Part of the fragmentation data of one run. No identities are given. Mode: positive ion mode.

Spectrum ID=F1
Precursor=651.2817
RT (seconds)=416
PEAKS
- 117.0915/8
- 133.0895/7
- 146.0930/5
- 164.1115/6
- 175.1259/7
- 177.1094/8
- 199.1249/11
- 224.1312/5
- 228.9523/7
- 255.1440/5
- 269.2477/7
- 295.2733/5
- 309.2004/5
- 311.9220/6
- 333.1553/6
- 337.1034/100
- 338.1095/28
- 376.2367/7
- 388.7774/5
- 407.4942/5
- 582.8487/5
- 648.4373/6
//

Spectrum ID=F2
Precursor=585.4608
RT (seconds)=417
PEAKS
- 102.0646/16
- 133.0865/24
- 177.1121/12
- 185.1546/14
- 213.2149/9
- 219.2096/15
- 249.1139/11
- 281.2469/100
- 282.2470/10
- 284.1295/10
- 305.1576/14
- 337.0950/12
- 458.7927/16
- 465.2375/15
- 540.4653/12
- 576.8926/35
- 577.3994/22
- 577.8929/24
- 579.3714/11
- 579.8702/16
- 582.4072/10
- 582.8823/23
//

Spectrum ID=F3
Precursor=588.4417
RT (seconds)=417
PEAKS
- 121.1013/35
- 133.0856/19
- 177.1111/17
- 185.0266/12
- 219.2108/38
- 235.1553/11
- 237.2162/15
- 244.1646/11
- 281.2479/91
- 282.2506/28
- 315.9204/14
- 337.0645/12
- 424.3869/11
- 576.8965/31
- 577.3967/25
- 577.9046/14
- 579.3726/30
- 579.8757/16
- 585.4079/100
- 585.9088/88
- 586.4125/56
- 586.9064/16
//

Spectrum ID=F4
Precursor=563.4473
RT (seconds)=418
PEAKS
- 107.0844/12
- 121.0986/9
- 133.0845/22
- 144.0777/16
- 146.0895/8
- 177.1130/12
- 213.1847/10
- 219.2092/18
- 232.1297/13
- 237.2189/14
- 251.1263/8
- 269.2477/10
- 281.2461/88
- 282.2499/28
- 421.2415/14
- 482.4039/11
- 554.8806/100
- 555.3835/71
- 555.8834/14
- 557.3583/38
- 557.8576/11
- 560.3618/14
//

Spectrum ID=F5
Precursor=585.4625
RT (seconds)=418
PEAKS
- 102.0726/12
- 121.0991/16
- 133.0910/14
- 155.0994/13
- 177.1139/27
- 213.1793/13
- 219.2155/21
- 221.1406/13
- 236.1442/13
- 239.2280/14
- 281.2467/100
- 282.2511/35
- 283.2601/20
- 301.1756/13
- 460.5019/17
- 535.3141/13
- 554.8726/14
- 576.8880/34
- 577.3948/27
- 579.3577/17
- 582.3862/19
- 582.8890/18
//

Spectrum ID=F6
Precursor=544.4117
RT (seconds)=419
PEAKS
- 95.0836/8
- 107.0856/8
- 121.0987/9
- 135.1167/9
- 177.1150/8
- 213.1870/10
- 219.2100/18
- 281.2463/99
- 282.2507/24
- 305.1584/9
- 337.1014/16
- 509.9983/8
- 532.8640/33
- 533.3682/35
- 533.8683/14
- 535.3459/21
- 535.8505/29
- 536.3471/9
- 541.3807/100
- 541.8829/88
- 542.3808/33
- 542.8823/16
//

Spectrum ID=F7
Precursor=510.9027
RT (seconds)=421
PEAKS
- 133.0862/15
- 135.1167/16
- 219.2118/10
- 221.1391/10
- 233.0762/10
- 235.0457/10
- 267.1573/10
- 269.2436/15
- 273.8677/10
- 281.2460/100
- 282.2500/23
- 314.7977/11
- 337.0974/11
- 343.1626/10
- 354.2341/10
- 384.2267/10
- 393.7765/10
- 477.3062/9
- 480.7920/9
- 504.8504/28
- 507.8144/18
- 508.3150/14
//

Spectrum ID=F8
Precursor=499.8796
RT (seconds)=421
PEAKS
- 121.1038/7
- 123.1150/9
- 133.0847/15
- 135.1172/9
- 210.1171/8
- 219.2104/8
- 237.2193/20
- 269.2446/7
- 274.1892/7
- 281.2467/100
- 282.2504/26
- 317.7185/7
- 325.2774/8
- 373.2104/13
- 488.8467/41
- 489.3436/29
- 489.8526/12
- 491.3193/47
- 491.8213/43
- 497.3524/54
- 497.8556/54
- 498.3612/18
//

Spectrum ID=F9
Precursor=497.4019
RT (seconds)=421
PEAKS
- 97.1006/5
- 133.0846/22
- 135.1183/6
- 177.1112/9
- 215.1938/5
- 218.1087/10
- 219.2103/8
- 233.0745/6
- 237.2221/10
- 254.1439/6
- 265.1665/8
- 269.2464/5
- 281.2472/100
- 282.2529/19
- 305.1522/6
- 373.2215/10
- 456.7424/5
- 488.8426/46
- 489.3415/24
- 489.8430/8
- 491.3196/48
- 491.8222/26
//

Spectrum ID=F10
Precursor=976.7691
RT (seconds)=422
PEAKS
- 95.0872/13
- 109.1007/21
- 111.0805/16
- 129.0681/13
- 133.0859/11
- 137.1373/13
- 177.1120/12
- 198.1414/12
- 213.1860/12
- 222.1502/11
- 233.1808/12
- 237.2222/12
- 238.2144/12
- 281.2446/100
- 282.2517/13
- 449.2984/12
- 528.6192/12
- 686.3611/15
- 726.6230/13
- 727.3914/15
- 959.6624/41
- 961.6620/15
//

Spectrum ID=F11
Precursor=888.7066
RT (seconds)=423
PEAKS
- 94.9399/10
- 95.0884/16
- 109.0988/10
- 111.0815/28
- 121.1011/15
- 123.1147/15
- 124.0866/10
- 124.1192/10
- 125.0608/11
- 135.1206/17
- 209.1265/10
- 213.1855/19
- 219.2105/10
- 221.2324/10
- 281.2470/100
- 282.2485/23
- 369.3000/13
- 529.3399/11
- 794.5470/11
- 871.5925/23
- 872.6065/24
- 873.6068/21
//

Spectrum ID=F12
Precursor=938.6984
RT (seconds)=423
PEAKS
- 181.1150/63
- 233.0843/45
- 243.1435/74
- 253.1913/74
- 281.1712/68
- 309.1855/58
- 353.1010/63
- 365.2304/55
- 471.2827/61
- 617.2412/50
- 639.3439/58
- 676.6699/53
- 683.3714/63
- 683.4097/47
- 684.3779/37
- 758.8849/50
- 777.7278/50
- 852.6904/55
- 896.5745/39
- 933.6746/47
- 934.6348/100
- 935.6512/84
//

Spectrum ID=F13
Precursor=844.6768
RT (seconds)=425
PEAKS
- 102.0646/9
- 121.1002/24
- 123.1153/10
- 124.0821/8
- 147.1007/8
- 155.0995/8
- 177.1083/9
- 213.1876/14
- 214.1829/9
- 281.2485/100
- 282.2546/20
- 307.2656/9
- 366.1355/8
- 460.5449/10
- 688.5192/9
- 724.8124/9
- 784.4630/9
- 803.2524/9
- 827.5732/46
- 828.5768/19
- 829.5764/17
- 830.5981/8
//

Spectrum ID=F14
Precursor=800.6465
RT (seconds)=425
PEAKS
- 95.0833/20
- 99.0461/12
- 109.1000/12
- 121.1005/19
- 133.0927/13
- 177.1121/16
- 178.1146/13
- 214.1858/14
- 219.2119/15
- 221.1325/22
- 240.0900/13
- 245.2222/21
- 262.1308/12
- 265.1720/17
- 281.2483/100
- 282.2481/16
- 339.0277/16
- 353.2154/18
- 409.9585/12
- 449.7873/12
- 783.5480/51
- 784.5566/23
//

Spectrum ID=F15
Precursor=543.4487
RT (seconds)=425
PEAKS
- 102.0666/12
- 124.0844/12
- 133.0869/15
- 136.0938/12
- 243.1405/13
- 265.1623/19
- 285.2826/22
- 337.1066/18
- 371.8147/13
- 377.2196/12
- 436.7646/19
- 437.2748/14
- 439.2569/16
- 520.3362/15
- 526.8742/12
- 534.8854/100
- 535.3815/64
- 535.8893/23
- 537.3605/43
- 537.8734/20
- 539.3336/11
- 541.5836/11
//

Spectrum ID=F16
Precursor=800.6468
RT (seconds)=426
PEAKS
- 99.0421/13
- 124.0777/7
- 133.0843/15
- 141.0934/7
- 160.9985/8
- 219.2112/9
- 220.2192/7
- 237.2214/11
- 265.1595/7
- 281.2462/100
- 282.2524/11
- 307.2612/9
- 309.8676/7
- 337.1047/9
- 345.7272/7
- 407.1171/8
- 702.5385/8
- 703.5344/7
- 707.4985/11
- 708.5050/7
- 783.5502/36
- 784.5496/19
//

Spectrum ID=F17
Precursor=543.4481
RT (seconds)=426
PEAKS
- 114.0627/26
- 133.0881/50
- 134.0878/24
- 155.0896/32
- 186.1182/30
- 318.7009/29
- 337.1048/66
- 421.2471/24
- 424.2560/32
- 428.2667/27
- 428.7565/24
- 492.8650/25
- 494.8301/24
- 498.5047/27
- 510.0013/24
- 531.0219/26
- 534.3305/29
- 534.8851/100
- 535.3895/40
- 537.3604/36
- 541.3373/28
- 541.8392/26
//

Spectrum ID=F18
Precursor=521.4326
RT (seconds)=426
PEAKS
- 133.0834/10
- 210.1156/11
- 265.1623/14
- 269.2543/13
- 283.0815/10
- 333.1819/12
- 343.1920/10
- 350.7846/11
- 371.2360/14
- 384.1379/12
- 414.7603/14
- 415.2515/10
- 512.8714/100
- 513.2983/10
- 513.3696/59
- 513.8722/28
- 514.3608/11
- 515.3402/26
- 515.7563/10
- 515.8492/22
- 516.3407/11
- 518.3269/11
//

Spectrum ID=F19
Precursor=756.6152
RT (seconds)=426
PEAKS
- 95.0833/13
- 109.1032/12
- 125.0969/13
- 133.0869/29
- 135.1169/22
- 151.1531/13
- 177.1122/31
- 213.1849/16
- 215.1442/13
- 221.1360/18
- 281.2470/100
- 282.2481/48
- 309.1995/19
- 353.2243/15
- 365.1355/17
- 397.2522/15
- 644.1038/13
- 678.6005/14
- 739.1376/13
- 739.5161/24
- 740.5247/19
- 742.5286/13
//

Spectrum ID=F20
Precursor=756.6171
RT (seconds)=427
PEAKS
- 115.0779/17
- 117.0894/23
- 133.0834/23
- 146.0944/11
- 163.0841/11
- 177.1108/12
- 187.0960/10
- 188.1016/10
- 199.1270/17
- 221.1356/14
- 232.1344/10
- 233.1700/14
- 265.1652/14
- 281.2457/100
- 282.2509/18
- 291.1979/15
- 325.2692/12
- 336.8784/10
- 663.4628/11
- 701.6505/10
- 739.5192/46
- 740.5243/17
//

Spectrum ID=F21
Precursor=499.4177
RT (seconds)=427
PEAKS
- 124.0799/15
- 131.0704/14
- 177.1128/11
- 210.1226/11
- 277.0919/16
- 300.1829/11
- 314.7589/10
- 327.7554/12
- 393.2775/12
- 395.2235/21
- 469.8552/11
- 479.2934/11
- 482.3457/10
- 490.8574/100
- 491.3587/51
- 491.4138/13
- 491.7974/12
- 491.8662/19
- 493.3338/49
- 493.8347/24
- 494.3333/22
- 496.3158/14
//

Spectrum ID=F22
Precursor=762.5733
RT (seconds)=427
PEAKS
- 89.0610/34
- 133.0872/100
- 155.1004/36
- 175.1294/32
- 177.1118/52
- 188.1037/57
- 198.8669/32
- 208.1414/30
- 221.1377/36
- 223.1411/28
- 241.1201/28
- 243.1481/30
- 310.2808/28
- 344.1246/28
- 364.7025/39
- 365.1338/34
- 595.3134/30
- 615.4001/32
- 625.3742/31
- 760.0139/32
- 760.5331/31
- 760.5929/32
//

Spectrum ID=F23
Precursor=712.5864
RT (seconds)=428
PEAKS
- 117.0898/18
- 125.0852/13
- 133.0863/29
- 146.1218/17
- 177.1116/40
- 213.1817/18
- 217.1231/14
- 230.1461/15
- 233.1765/21
- 281.2488/100
- 282.2551/22
- 307.2621/15
- 336.9769/14
- 349.8802/16
- 365.1343/18
- 397.2403/13
- 405.2497/13
- 458.5159/15
- 512.5958/14
- 668.7743/13
- 695.4959/37
- 696.4896/21
//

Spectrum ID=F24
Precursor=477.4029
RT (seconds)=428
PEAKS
- 102.0666/10
- 199.1249/11
- 221.1385/19
- 232.1344/10
- 254.1331/12
- 277.1084/11
- 317.7059/16
- 327.7553/12
- 330.2366/10
- 362.2275/11
- 370.7366/19
- 371.2430/19
- 425.3173/9
- 428.7935/10
- 468.8435/100
- 468.9547/11
- 469.3440/37
- 469.8441/34
- 470.3508/15
- 471.3229/65
- 471.8249/25
- 472.0168/10
//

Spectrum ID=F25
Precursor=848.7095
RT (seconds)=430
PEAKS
- 117.0884/60
- 121.1057/52
- 131.0499/52
- 133.0858/100
- 168.1116/50
- 205.1346/44
- 214.1071/40
- 231.1145/40
- 239.1112/44
- 239.1512/78
- 294.8566/46
- 331.9370/46
- 338.1165/48
- 408.2732/48
- 427.1357/44
- 447.8032/52
- 464.3030/54
- 688.3780/50
- 772.0212/42
- 831.6042/94
- 832.5972/76
- 847.1427/58
//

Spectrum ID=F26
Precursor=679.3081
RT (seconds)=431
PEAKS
- 115.0778/5
- 117.0912/5
- 124.0776/8
- 133.0853/6
- 146.0919/8
- 177.1131/6
- 203.1261/5
- 221.1395/8
- 233.1746/5
- 328.9839/5
- 337.1040/76
- 338.1048/9
- 365.1354/100
- 365.1840/7
- 366.1415/26
- 367.1413/8
- 378.7322/5
- 389.2323/5
- 391.3889/5
- 436.8139/5
- 671.9570/5
- 677.4457/6
//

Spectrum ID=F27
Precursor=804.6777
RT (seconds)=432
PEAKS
- 133.0877/100
- 134.0947/49
- 175.1304/47
- 219.1258/47
- 221.1377/72
- 252.1640/59
- 265.1710/70
- 293.1953/45
- 305.8625/42
- 311.1837/59
- 317.7040/49
- 329.3002/49
- 337.2213/42
- 373.9800/53
- 402.4086/45
- 536.7920/51
- 560.6939/47
- 587.9961/43
- 657.5351/45
- 736.5125/51
- 787.5745/81
- 788.3991/47
//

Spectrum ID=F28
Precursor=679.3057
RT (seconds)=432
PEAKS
- 124.0785/12
- 133.0848/12
- 168.1049/13
- 175.1297/13
- 177.1138/9
- 199.1192/8
- 233.0774/8
- 276.8403/8
- 283.1784/9
- 316.8576/9
- 322.1975/11
- 337.1042/75
- 338.1081/25
- 353.2599/11
- 365.1361/100
- 366.1353/24
- 367.1527/11
- 421.7653/8
- 457.7880/8
- 591.3808/8
- 624.8817/10
- 634.6165/7
//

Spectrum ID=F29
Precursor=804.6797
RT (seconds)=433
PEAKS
- 144.0753/45
- 147.0957/49
- 170.0973/45
- 177.1080/57
- 184.1216/51
- 199.1275/57
- 221.1553/45
- 277.0983/51
- 295.1741/75
- 311.1900/98
- 329.1994/81
- 421.8305/47
- 445.2652/51
- 486.3093/45
- 547.4002/100
- 548.4066/81
- 700.7285/47
- 777.2115/47
- 787.5724/91
- 788.5767/66
- 800.9373/51
- 803.0601/49
//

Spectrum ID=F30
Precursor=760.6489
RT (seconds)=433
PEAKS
- 117.0923/60
- 124.0752/35
- 133.0883/75
- 134.9987/42
- 168.1064/35
- 177.1103/38
- 196.0894/40
- 215.1615/35
- 257.8186/45
- 285.2733/99
- 286.1606/35
- 309.1846/34
- 313.2260/37
- 380.9797/45
- 403.8816/38
- 474.0446/35
- 504.5333/34
- 519.3157/35
- 731.4540/34
- 743.5591/100
- 744.5609/63
- 757.4865/38
//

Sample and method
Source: Homo sapiens
Mass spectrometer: maXis
Material: skin swab
Data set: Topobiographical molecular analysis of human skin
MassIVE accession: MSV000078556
